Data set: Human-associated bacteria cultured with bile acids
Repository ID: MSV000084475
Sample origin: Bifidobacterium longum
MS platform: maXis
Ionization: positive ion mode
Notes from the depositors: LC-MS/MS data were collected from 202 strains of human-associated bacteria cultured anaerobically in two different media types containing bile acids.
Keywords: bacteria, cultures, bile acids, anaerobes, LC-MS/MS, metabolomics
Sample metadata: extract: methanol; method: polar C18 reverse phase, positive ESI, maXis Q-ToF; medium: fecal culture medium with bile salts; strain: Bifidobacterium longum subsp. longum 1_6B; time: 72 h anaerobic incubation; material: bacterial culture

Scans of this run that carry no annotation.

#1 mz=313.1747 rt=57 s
{"peaks": [[84.076, 64], [102.053, 52], [114.103, 56], [116.070, 49], [127.090, 70], [129.100, 59], [141.101, 88], [155.081, 67], [156.084, 52], [199.102, 43], [202.094, 44], [215.062, 49], [226.120, 72], [231.123, 46], [249.147, 61], [255.146, 100], [268.145, 57], [272.171, 50]]}

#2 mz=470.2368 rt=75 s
{"peaks": [[90.058, 38], [147.080, 56], [155.080, 61], [169.098, 61], [171.079, 63], [187.106, 61], [197.104, 50], [225.087, 34], [226.120, 31], [313.166, 41], [339.075, 35], [361.681, 95], [384.193, 44], [399.443, 32], [427.241, 100], [438.214, 31], [455.242, 31], [456.238, 44]]}

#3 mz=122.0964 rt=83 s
{"peaks": [[77.038, 22], [78.985, 4], [79.054, 45], [79.983, 4], [95.050, 8], [96.047, 4], [96.995, 10], [99.949, 6], [102.114, 5], [103.054, 87], [104.058, 8], [105.045, 15], [105.070, 100], [106.073, 10], [115.968, 7]]}

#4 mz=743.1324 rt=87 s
{"peaks": [[105.071, 30], [122.097, 27], [140.005, 10], [171.079, 9], [199.023, 10], [201.126, 9], [211.147, 9], [239.109, 9], [291.100, 9], [315.117, 9], [485.976, 9], [510.029, 10], [530.654, 8], [541.046, 12], [581.680, 8], [622.029, 100], [623.027, 9], [668.247, 9]]}

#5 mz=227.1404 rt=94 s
{"peaks": [[84.960, 10], [85.053, 5], [85.076, 4], [105.934, 9], [112.038, 4], [114.988, 4], [145.930, 4], [152.120, 35], [153.955, 5], [159.974, 4], [163.939, 5], [180.113, 100], [181.116, 22], [182.027, 6], [198.124, 21], [199.127, 6], [203.975, 5], [211.126, 6]]}

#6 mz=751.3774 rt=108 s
{"peaks": [[99.065, 10], [226.084, 11], [244.162, 15], [252.068, 12], [283.172, 20], [358.152, 16], [387.100, 11], [395.965, 15], [421.976, 12], [469.272, 13], [508.502, 11], [510.195, 12], [510.712, 11], [512.032, 11], [526.298, 17], [561.290, 11], [707.973, 11], [751.369, 100]]}

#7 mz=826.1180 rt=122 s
{"peaks": [[188.071, 36], [205.099, 14], [622.027, 100], [623.029, 14], [624.042, 5]]}

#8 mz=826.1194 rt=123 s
{"peaks": [[188.072, 48], [189.074, 8], [205.099, 13], [622.029, 100], [623.032, 13]]}

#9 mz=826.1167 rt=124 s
{"peaks": [[188.072, 39], [189.074, 8], [205.098, 19], [622.028, 100], [623.035, 22]]}

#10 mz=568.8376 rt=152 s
{"peaks": [[86.096, 11], [136.076, 8], [171.076, 7], [189.089, 30], [213.087, 13], [226.120, 26], [228.173, 7], [229.153, 22], [230.113, 100], [230.159, 8], [231.118, 15], [244.135, 7], [339.207, 15], [399.224, 30], [400.223, 9], [468.247, 17], [469.244, 7], [567.314, 6]]}

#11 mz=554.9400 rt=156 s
{"peaks": [[86.096, 96], [102.056, 41], [116.072, 51], [120.081, 49], [127.085, 70], [129.067, 63], [141.101, 51], [215.141, 42], [229.150, 38], [270.141, 34], [311.110, 34], [390.184, 55], [435.867, 100], [472.902, 39], [475.725, 52], [500.217, 37], [549.270, 39], [554.938, 79]]}

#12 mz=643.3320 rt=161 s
{"peaks": [[86.096, 36], [110.073, 47], [171.076, 41], [187.106, 39], [188.071, 55], [189.088, 41], [215.137, 74], [284.128, 100], [302.153, 67], [369.209, 40], [397.206, 100], [400.235, 43], [411.224, 36], [468.290, 41], [472.213, 95], [473.236, 74], [496.277, 54], [641.381, 38]]}

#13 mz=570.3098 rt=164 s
{"peaks": [[84.080, 18], [86.097, 36], [120.080, 100], [183.148, 22], [186.125, 33], [188.073, 21], [199.113, 22], [213.122, 44], [217.134, 21], [219.150, 65], [227.101, 57], [229.122, 19], [229.154, 32], [245.130, 46], [247.143, 41], [352.071, 18], [357.215, 19], [507.797, 17]]}

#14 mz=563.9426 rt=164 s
{"peaks": [[86.096, 24], [104.054, 34], [120.077, 18], [159.092, 25], [168.115, 21], [177.109, 21], [183.149, 43], [188.070, 100], [203.103, 28], [205.097, 43], [211.146, 31], [212.141, 16], [229.161, 19], [254.189, 16], [450.238, 15], [452.213, 15], [518.711, 16], [562.225, 17]]}

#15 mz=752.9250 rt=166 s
{"peaks": [[86.095, 15], [110.070, 23], [215.141, 100], [216.137, 25], [230.113, 17], [308.199, 17], [340.164, 31], [344.178, 21], [357.200, 15], [409.231, 15], [425.264, 16], [453.247, 33], [541.302, 16], [588.298, 19], [626.363, 15], [638.356, 18], [653.357, 38], [654.366, 34]]}

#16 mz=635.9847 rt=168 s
{"peaks": [[86.096, 100], [120.080, 19], [155.082, 18], [186.122, 23], [200.137, 18], [228.138, 19], [256.130, 15], [266.153, 17], [284.125, 92], [285.128, 17], [298.133, 14], [383.190, 14], [390.219, 18], [397.208, 70], [398.204, 30], [443.232, 18], [468.279, 24], [496.284, 20]]}

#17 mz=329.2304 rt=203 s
{"peaks": [[112.112, 11], [151.145, 9], [155.959, 10], [160.053, 12], [169.986, 9], [174.962, 11], [181.131, 12], [208.097, 11], [208.168, 14], [208.955, 10], [212.936, 11], [213.130, 10], [229.052, 10], [229.097, 9], [234.014, 10], [260.830, 13], [281.913, 12], [329.231, 100]]}

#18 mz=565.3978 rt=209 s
{"peaks": [[107.085, 6], [155.082, 7], [175.118, 7], [254.182, 6], [276.137, 6], [278.919, 7], [319.239, 8], [322.890, 6], [346.205, 7], [361.860, 6], [402.392, 8], [422.465, 5], [436.134, 6], [445.021, 6], [484.505, 8], [508.158, 6], [547.389, 17], [565.393, 100]]}

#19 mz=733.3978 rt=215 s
{"peaks": [[85.088, 11], [120.081, 12], [145.050, 12], [183.989, 15], [209.133, 13], [288.100, 14], [460.195, 12], [491.653, 13], [499.303, 100], [507.267, 11], [517.326, 17], [518.319, 20], [578.913, 19], [614.952, 12], [617.009, 16], [622.033, 18], [635.739, 15], [646.177, 14]]}

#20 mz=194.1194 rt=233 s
{"peaks": [[77.037, 7], [82.932, 5], [93.071, 8], [100.023, 7], [106.979, 6], [107.050, 62], [108.051, 11], [135.045, 100], [136.928, 5], [142.075, 5], [149.986, 6], [152.112, 8], [164.059, 6], [167.988, 8], [169.070, 7], [172.944, 7], [188.924, 6], [192.104, 6]]}

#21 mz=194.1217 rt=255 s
{"peaks": [[84.960, 7], [85.947, 6], [92.056, 6], [107.049, 70], [108.045, 6], [111.047, 7], [131.914, 7], [134.060, 7], [134.920, 5], [135.044, 100], [136.931, 6], [140.955, 7], [143.954, 10], [150.932, 6], [154.941, 7], [170.918, 10], [174.970, 6], [184.040, 6]]}

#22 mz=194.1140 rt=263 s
{"peaks": [[103.057, 7], [105.072, 8], [106.075, 8], [107.050, 61], [108.912, 8], [118.921, 9], [122.074, 9], [133.065, 9], [135.044, 100], [136.048, 15], [138.073, 8], [141.140, 9], [150.092, 11], [150.935, 13], [152.906, 10], [154.949, 8], [162.897, 8], [190.964, 10]]}

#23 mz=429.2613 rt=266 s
{"peaks": [[84.041, 13], [86.097, 15], [146.061, 11], [173.077, 11], [179.992, 17], [192.998, 10], [215.062, 13], [263.846, 13], [284.107, 15], [288.344, 10], [293.212, 9], [310.071, 12], [325.980, 11], [335.356, 10], [345.947, 11], [377.132, 11], [427.204, 10], [429.259, 100]]}

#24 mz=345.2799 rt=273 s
{"peaks": [[121.102, 9], [154.022, 7], [171.123, 9], [193.087, 7], [194.890, 7], [226.832, 7], [237.836, 7], [239.181, 7], [240.233, 100], [241.235, 7], [245.185, 7], [259.849, 7], [275.178, 7], [303.158, 9], [325.067, 8], [327.262, 12], [328.269, 12], [341.180, 9]]}

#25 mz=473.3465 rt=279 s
{"peaks": [[80.947, 9], [109.030, 10], [117.999, 10], [118.919, 9], [135.027, 8], [155.108, 8], [162.925, 7], [166.085, 9], [223.141, 9], [285.928, 11], [286.899, 12], [295.794, 14], [363.218, 9], [398.886, 11], [407.175, 9], [457.013, 9], [459.273, 10], [473.346, 100]]}

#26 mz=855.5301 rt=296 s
{"peaks": [[337.254, 7], [356.262, 8], [373.270, 8], [411.214, 10], [431.271, 9], [447.247, 36], [448.237, 16], [449.257, 12], [453.271, 8], [465.254, 86], [466.257, 24], [474.707, 8], [483.261, 15], [624.596, 7], [729.336, 8], [797.795, 6], [843.819, 7], [855.528, 100]]}

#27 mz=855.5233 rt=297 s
{"peaks": [[343.184, 6], [369.699, 7], [373.280, 9], [431.273, 14], [447.250, 49], [448.222, 8], [448.257, 20], [465.254, 56], [466.256, 17], [467.313, 6], [483.265, 26], [515.225, 6], [642.887, 7], [651.380, 11], [689.344, 6], [694.242, 8], [834.758, 7], [855.524, 100]]}

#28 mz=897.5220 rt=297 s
{"peaks": [[313.283, 4], [355.264, 15], [431.269, 6], [432.277, 4], [453.263, 25], [465.253, 5], [471.268, 5], [489.237, 100], [490.241, 23], [491.236, 36], [855.526, 10], [856.542, 5], [857.533, 5]]}

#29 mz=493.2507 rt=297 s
{"peaks": [[83.058, 7], [187.047, 5], [337.160, 6], [377.660, 5], [429.225, 19], [430.238, 12], [431.289, 26], [432.278, 9], [447.244, 44], [448.242, 11], [449.257, 8], [449.308, 5], [450.288, 8], [456.746, 11], [465.254, 100], [466.259, 13], [483.266, 14], [484.267, 6]]}

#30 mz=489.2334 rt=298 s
{"peaks": [[80.947, 12], [121.104, 19], [227.010, 10], [230.163, 13], [357.271, 10], [411.232, 15], [429.229, 18], [431.271, 55], [432.277, 21], [447.250, 19], [448.262, 13], [453.271, 28], [456.252, 22], [456.747, 13], [457.245, 13], [465.248, 100], [466.245, 13], [483.258, 11]]}

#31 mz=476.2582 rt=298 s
{"peaks": [[93.073, 11], [141.021, 8], [161.139, 11], [245.155, 14], [247.164, 9], [300.936, 9], [346.235, 9], [355.264, 100], [356.271, 50], [373.268, 10], [429.226, 10], [431.268, 10], [447.241, 42], [448.247, 27], [449.242, 15], [456.257, 14], [465.251, 74], [466.255, 19]]}

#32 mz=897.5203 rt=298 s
{"peaks": [[82.946, 8], [355.257, 7], [373.276, 11], [374.273, 8], [431.280, 23], [453.253, 25], [489.234, 100], [490.240, 44], [491.238, 20], [492.232, 15], [499.194, 11], [529.230, 6], [552.408, 6], [574.188, 7], [660.874, 7], [794.316, 6], [855.535, 10], [862.554, 6]]}

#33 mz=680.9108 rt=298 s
{"peaks": [[145.099, 6], [213.165, 9], [355.266, 100], [356.271, 38], [358.277, 6], [373.272, 31], [374.286, 15], [429.134, 7], [439.223, 6], [446.212, 7], [447.237, 8], [465.251, 18], [483.260, 6], [545.216, 7], [562.221, 6], [588.086, 6], [642.045, 7], [651.394, 9]]}

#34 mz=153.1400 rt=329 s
{"peaks": [[81.048, 5], [84.082, 7], [85.063, 5], [90.903, 6], [96.082, 11], [96.899, 7], [111.092, 14], [111.972, 6], [119.036, 8], [122.072, 7], [128.016, 7], [138.053, 5], [153.139, 100]]}

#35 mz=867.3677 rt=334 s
{"peaks": [[136.963, 5], [180.916, 6], [218.866, 5], [249.174, 5], [255.235, 5], [324.865, 5], [373.899, 7], [387.177, 4], [436.979, 5], [437.191, 7], [453.166, 100], [454.173, 37], [455.170, 26], [471.962, 5], [486.932, 6], [600.980, 6], [612.659, 5], [737.084, 5]]}

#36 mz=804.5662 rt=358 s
{"peaks": [[357.280, 6], [415.282, 100], [416.286, 17], [433.294, 17], [608.421, 6], [608.922, 4]]}

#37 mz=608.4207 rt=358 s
{"peaks": [[357.279, 100], [358.283, 22], [412.271, 7], [431.248, 19], [432.256, 6], [449.258, 26], [450.258, 6], [467.269, 12]]}

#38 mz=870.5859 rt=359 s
{"peaks": [[173.019, 5], [263.236, 7], [306.279, 8], [337.202, 4], [337.272, 100], [338.278, 29], [437.265, 14], [447.174, 5], [460.281, 30], [465.188, 6], [473.249, 6], [474.243, 6], [475.245, 17], [476.239, 5], [478.295, 85], [479.294, 14], [480.297, 6], [483.193, 4]]}

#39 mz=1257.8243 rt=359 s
{"peaks": [[473.241, 100], [474.247, 28], [475.237, 40], [476.245, 7], [865.537, 5], [866.531, 7]]}

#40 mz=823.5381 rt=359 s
{"peaks": [[171.046, 9], [409.276, 10], [429.207, 11], [429.236, 16], [431.266, 28], [432.246, 14], [433.261, 10], [437.190, 23], [437.266, 18], [447.246, 12], [449.253, 40], [450.254, 13], [467.266, 37], [566.541, 10], [591.367, 11], [627.394, 12], [645.858, 9], [823.540, 100]]}

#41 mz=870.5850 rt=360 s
{"peaks": [[263.241, 4], [306.281, 9], [337.273, 100], [338.277, 20], [339.275, 4], [417.237, 5], [460.282, 30], [461.282, 11], [473.235, 6], [474.245, 6], [475.245, 9], [478.292, 69], [479.296, 21]]}

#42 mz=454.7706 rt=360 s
{"peaks": [[109.103, 4], [133.101, 9], [136.930, 5], [161.134, 5], [195.139, 6], [229.206, 5], [271.912, 4], [348.161, 5], [357.279, 28], [358.279, 14], [362.021, 5], [389.819, 5], [415.283, 100], [416.288, 29], [433.307, 9], [434.301, 6], [449.261, 6], [453.149, 4]]}

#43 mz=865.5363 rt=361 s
{"peaks": [[80.950, 16], [155.013, 15], [337.279, 40], [437.266, 17], [473.241, 100], [474.239, 20], [475.239, 38], [475.795, 35], [476.239, 11], [476.288, 8], [478.291, 20], [640.375, 9], [660.563, 7], [679.591, 7], [681.298, 8], [704.912, 7], [734.094, 8], [745.707, 7]]}

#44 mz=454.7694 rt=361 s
{"peaks": [[81.067, 5], [175.149, 5], [188.999, 5], [191.149, 6], [213.951, 5], [216.189, 6], [291.959, 6], [307.935, 5], [311.284, 5], [357.279, 46], [358.281, 10], [415.280, 100], [416.288, 16], [418.823, 6], [431.235, 11], [433.287, 22], [449.249, 20], [449.287, 6]]}

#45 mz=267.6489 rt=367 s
{"peaks": [[86.083, 21], [98.963, 30], [100.993, 21], [125.000, 22], [139.029, 21], [154.979, 23], [166.062, 38], [184.078, 100], [184.204, 38], [186.227, 41], [192.958, 21], [196.125, 21], [202.892, 27], [213.030, 20], [221.981, 28], [235.061, 20], [238.917, 22], [242.857, 21]]}

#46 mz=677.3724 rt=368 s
{"peaks": [[104.106, 10], [109.098, 9], [120.989, 8], [146.997, 9], [184.073, 13], [191.003, 11], [217.037, 10], [273.898, 12], [302.940, 9], [324.741, 12], [382.200, 10], [484.246, 15], [490.761, 12], [503.252, 9], [509.224, 11], [522.160, 8], [618.078, 10], [677.372, 100]]}

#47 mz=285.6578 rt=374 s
{"peaks": [[98.960, 33], [109.064, 33], [109.104, 57], [131.003, 41], [136.024, 41], [171.942, 37], [184.072, 100], [192.957, 31], [198.972, 37], [210.965, 74], [216.938, 35], [223.085, 62], [225.120, 53], [240.103, 44], [244.146, 42], [257.885, 39], [268.321, 42], [270.252, 44]]}

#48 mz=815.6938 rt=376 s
{"peaks": [[86.094, 18], [137.962, 6], [170.061, 6], [184.074, 100], [185.077, 8], [231.086, 6], [238.882, 5], [283.872, 6], [316.805, 6], [322.106, 6], [339.006, 5], [354.855, 5], [460.927, 6], [532.945, 5], [552.538, 15], [553.530, 7], [563.849, 7], [657.657, 6]]}

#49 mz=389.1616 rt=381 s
{"peaks": [[91.055, 29], [116.979, 10], [184.080, 8], [211.023, 29], [219.132, 8], [229.034, 35], [247.045, 100], [248.054, 11], [249.043, 11], [269.041, 10], [270.050, 9], [271.024, 11], [287.056, 57], [305.065, 54], [306.066, 11], [323.081, 42], [325.060, 8], [326.085, 10]]}

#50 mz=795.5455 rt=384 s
{"peaks": [[121.102, 12], [124.998, 7], [184.076, 16], [226.954, 8], [244.015, 7], [255.088, 10], [265.279, 9], [459.263, 11], [483.123, 14], [554.570, 8], [555.516, 9], [556.148, 9], [583.686, 9], [592.289, 9], [605.915, 8], [607.981, 7], [668.016, 8], [795.547, 100]]}

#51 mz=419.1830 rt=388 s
{"peaks": [[150.096, 4], [183.079, 4], [184.892, 4], [190.988, 3], [202.027, 4], [225.028, 4], [244.004, 4], [281.795, 5], [284.127, 3], [287.115, 5], [291.152, 4], [296.863, 6], [318.119, 5], [321.144, 13], [339.028, 5], [416.327, 4], [417.351, 3], [419.187, 100]]}

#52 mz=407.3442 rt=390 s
{"peaks": [[97.100, 4], [111.049, 5], [128.952, 5], [147.082, 5], [149.025, 8], [170.085, 4], [180.934, 4], [182.086, 6], [184.075, 25], [193.001, 5], [264.269, 15], [265.174, 4], [340.198, 4], [343.217, 9], [352.176, 4], [405.179, 4], [405.230, 9], [407.342, 100]]}

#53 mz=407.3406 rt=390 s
{"peaks": [[79.057, 11], [86.094, 8], [87.042, 8], [122.109, 6], [166.157, 7], [169.067, 7], [184.891, 6], [185.076, 7], [195.081, 6], [217.035, 9], [264.273, 16], [265.273, 7], [286.842, 8], [295.151, 8], [323.214, 7], [405.167, 6], [405.260, 13], [407.339, 100]]}

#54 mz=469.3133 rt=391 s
{"peaks": [[115.959, 6], [121.067, 7], [121.101, 6], [135.116, 7], [155.023, 5], [172.912, 5], [173.079, 5], [194.925, 5], [203.067, 7], [212.236, 5], [214.931, 7], [230.047, 5], [265.142, 5], [351.156, 5], [352.304, 5], [397.258, 18], [457.078, 6], [469.315, 100]]}

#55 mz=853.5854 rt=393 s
{"peaks": [[104.103, 7], [136.931, 7], [164.091, 13], [175.074, 8], [184.073, 13], [286.813, 9], [360.329, 8], [378.830, 9], [433.800, 7], [498.766, 7], [574.627, 7], [591.566, 8], [671.615, 7], [672.627, 9], [697.375, 8], [712.469, 8], [716.297, 8], [853.592, 100]]}

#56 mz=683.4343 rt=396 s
{"peaks": [[101.062, 9], [140.066, 7], [149.060, 6], [153.132, 8], [179.885, 6], [207.031, 7], [216.918, 14], [242.845, 7], [267.262, 7], [272.980, 6], [283.085, 7], [322.257, 10], [341.316, 9], [344.764, 7], [417.234, 8], [529.795, 8], [644.129, 8], [683.441, 100]]}

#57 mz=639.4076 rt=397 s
{"peaks": [[135.117, 4], [149.087, 4], [150.057, 8], [186.886, 5], [203.010, 6], [237.140, 5], [263.119, 5], [342.144, 4], [346.239, 5], [348.172, 8], [355.064, 5], [371.177, 6], [421.265, 6], [423.008, 5], [451.278, 6], [483.397, 4], [637.104, 7], [639.412, 100]]}

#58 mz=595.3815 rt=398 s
{"peaks": [[160.121, 7], [205.158, 7], [213.163, 7], [216.093, 10], [221.032, 7], [226.072, 6], [279.154, 7], [293.218, 8], [304.028, 12], [319.215, 6], [346.278, 7], [358.941, 7], [447.021, 7], [479.110, 8], [513.904, 7], [537.167, 7], [550.135, 7], [595.383, 100]]}

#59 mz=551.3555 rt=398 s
{"peaks": [[79.051, 11], [97.099, 6], [155.072, 8], [199.091, 7], [241.988, 6], [244.127, 8], [264.270, 25], [266.275, 6], [268.266, 6], [280.904, 7], [282.278, 6], [321.219, 10], [397.068, 5], [411.050, 6], [469.097, 6], [505.269, 6], [506.431, 6], [551.355, 100]]}

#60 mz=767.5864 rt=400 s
{"peaks": [[123.121, 8], [126.055, 8], [141.163, 8], [158.115, 7], [177.168, 13], [184.074, 32], [193.125, 9], [275.196, 14], [337.264, 12], [357.277, 100], [358.282, 16], [471.349, 7], [489.263, 8], [523.466, 11], [645.898, 8], [731.576, 8], [765.417, 8], [767.597, 13]]}

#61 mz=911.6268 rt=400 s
{"peaks": [[89.060, 6], [184.078, 7], [266.269, 6], [306.991, 7], [319.220, 6], [353.246, 8], [383.948, 6], [399.144, 6], [453.187, 6], [485.755, 6], [503.166, 9], [503.354, 6], [539.248, 7], [578.102, 6], [631.627, 8], [632.636, 7], [857.563, 6], [911.625, 100]]}

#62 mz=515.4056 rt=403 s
{"peaks": [[83.060, 100], [84.064, 4], [455.334, 20], [456.336, 5], [513.417, 5]]}

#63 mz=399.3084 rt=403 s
{"peaks": [[86.091, 5], [125.002, 9], [149.064, 8], [149.985, 5], [163.112, 8], [172.992, 4], [184.076, 16], [191.178, 5], [227.083, 6], [242.199, 6], [253.273, 5], [282.180, 4], [292.123, 6], [298.274, 9], [299.056, 4], [342.103, 5], [396.324, 5], [399.308, 100]]}

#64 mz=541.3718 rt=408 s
{"peaks": [[252.271, 6], [264.270, 100], [265.272, 23], [282.284, 5], [343.029, 4], [343.223, 5], [349.199, 4], [463.354, 5], [483.248, 4], [541.371, 42]]}

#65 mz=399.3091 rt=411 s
{"peaks": [[86.096, 10], [96.998, 12], [118.942, 10], [158.968, 15], [184.069, 19], [185.076, 12], [191.086, 9], [206.973, 12], [232.165, 8], [243.214, 13], [260.097, 11], [265.269, 10], [273.254, 8], [285.801, 8], [336.817, 9], [340.227, 9], [397.224, 12], [399.304, 100]]}

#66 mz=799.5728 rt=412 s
{"peaks": [[184.074, 100], [185.076, 12], [355.262, 62], [356.268, 24], [709.514, 5], [727.534, 6]]}

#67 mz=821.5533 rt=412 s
{"peaks": [[86.096, 4], [184.074, 100], [185.077, 13], [566.555, 5], [638.603, 5], [656.623, 8], [819.665, 4], [821.555, 41]]}

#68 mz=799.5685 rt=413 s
{"peaks": [[184.073, 100], [355.263, 28], [356.267, 10]]}

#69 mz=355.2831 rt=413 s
{"peaks": [[78.004, 7], [79.052, 9], [90.978, 7], [93.067, 7], [119.086, 9], [129.073, 12], [131.084, 9], [133.072, 12], [144.139, 8], [145.065, 7], [145.078, 7], [214.080, 8], [229.166, 7], [229.207, 7], [247.167, 7], [315.280, 10], [353.157, 15], [355.283, 100]]}

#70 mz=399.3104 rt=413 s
{"peaks": [[97.092, 5], [98.093, 5], [118.000, 5], [119.088, 5], [123.118, 5], [131.085, 6], [147.998, 5], [164.930, 5], [213.106, 6], [264.271, 10], [285.100, 5], [298.271, 31], [299.272, 9], [305.173, 5], [313.328, 6], [341.287, 7], [351.866, 6], [399.308, 100]]}

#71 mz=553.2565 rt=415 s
{"peaks": [[80.949, 5], [83.060, 4], [122.066, 5], [133.062, 4], [200.952, 5], [207.080, 5], [233.158, 4], [353.275, 6], [355.123, 4], [419.181, 13], [420.194, 6], [458.343, 5], [493.359, 4], [550.385, 4], [550.631, 24], [551.342, 5], [551.632, 15], [553.257, 100]]}

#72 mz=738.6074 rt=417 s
{"peaks": [[80.949, 6], [124.998, 6], [145.123, 38], [184.074, 100], [186.084, 8], [226.953, 16], [285.132, 6], [331.898, 10], [339.231, 9], [399.980, 9], [417.834, 6], [431.322, 7], [473.263, 6], [533.212, 8], [618.265, 7], [735.476, 12], [735.513, 17], [736.662, 7]]}

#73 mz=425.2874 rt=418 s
{"peaks": [[104.991, 13], [109.099, 12], [123.037, 12], [129.003, 12], [129.085, 12], [159.024, 16], [167.104, 15], [184.885, 13], [189.040, 15], [217.052, 11], [237.108, 11], [253.113, 13], [275.171, 14], [315.121, 14], [325.333, 13], [329.174, 12], [381.300, 12], [425.287, 100]]}

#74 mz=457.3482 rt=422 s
{"peaks": [[80.945, 6], [128.953, 5], [131.003, 5], [183.051, 5], [184.887, 10], [185.899, 5], [253.872, 5], [255.070, 4], [261.157, 5], [275.869, 4], [278.111, 4], [282.834, 5], [315.150, 7], [365.022, 5], [399.290, 4], [455.287, 5], [455.334, 14], [457.347, 100]]}
